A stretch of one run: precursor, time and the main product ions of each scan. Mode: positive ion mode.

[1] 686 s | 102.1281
> mz 53.0049 intensity 0.6
> mz 57.0729 intensity 2.2
> mz 57.8884 intensity 0.5
> mz 58.0676 intensity 32.0
> mz 59.8984 intensity 0.5
> mz 60.0476 intensity 47.7
> mz 60.0838 intensity 44.3
> mz 61.0672 intensity 0.6
> mz 61.0858 intensity 0.6
> mz 72.0830 intensity 5.9
> mz 74.0983 intensity 17.2
> mz 102.1292 intensity 100.0

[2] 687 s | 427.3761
> mz 57.0725 intensity 12.0
> mz 71.0891 intensity 6.0
> mz 81.0708 intensity 12.7
> mz 102.1260 intensity 26.8
> mz 121.1060 intensity 38.9
> mz 139.1111 intensity 32.8
> mz 149.0936 intensity 4.3
> mz 185.1152 intensity 100.0
> mz 185.1306 intensity 21.7
> mz 203.1260 intensity 58.3
> mz 262.9855 intensity 14.3
> mz 297.2398 intensity 6.1
> mz 344.9828 intensity 39.4
> mz 367.3202 intensity 20.3
> mz 410.3975 intensity 14.3
> mz 427.3737 intensity 72.1

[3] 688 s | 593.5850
> mz 57.0697 intensity 0.7
> mz 71.0866 intensity 1.5
> mz 85.1022 intensity 1.8
> mz 99.1160 intensity 0.6
> mz 113.1314 intensity 1.4
> mz 356.0729 intensity 2.4
> mz 533.3561 intensity 1.5
> mz 593.5828 intensity 100.0

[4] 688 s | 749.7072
> mz 184.0791 intensity 0.6
> mz 648.5439 intensity 3.1
> mz 714.7551 intensity 2.2
> mz 749.7125 intensity 100.0

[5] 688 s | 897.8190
> mz 600.5115 intensity 1.1
> mz 775.7313 intensity 0.5
> mz 865.8845 intensity 1.3
> mz 897.8214 intensity 100.0

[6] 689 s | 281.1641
> mz 57.0715 intensity 1.8
> mz 98.9761 intensity 1.8
> mz 121.0278 intensity 5.5
> mz 122.0314 intensity 2.8
> mz 123.0331 intensity 3.7
> mz 149.0224 intensity 64.3
> mz 150.0259 intensity 75.7
> mz 151.0277 intensity 100.0
> mz 160.9912 intensity 1.2
> mz 205.0845 intensity 2.5
> mz 206.0880 intensity 7.2
> mz 207.0903 intensity 14.1
> mz 221.0864 intensity 1.1
> mz 281.1662 intensity 10.2

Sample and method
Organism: Homo sapiens
Preparation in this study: Serum lipid extraction.
Run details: clinical group: secondary progressive multiple sclerosis; material: serum; method: LC-QTOF positive mode
Dataset: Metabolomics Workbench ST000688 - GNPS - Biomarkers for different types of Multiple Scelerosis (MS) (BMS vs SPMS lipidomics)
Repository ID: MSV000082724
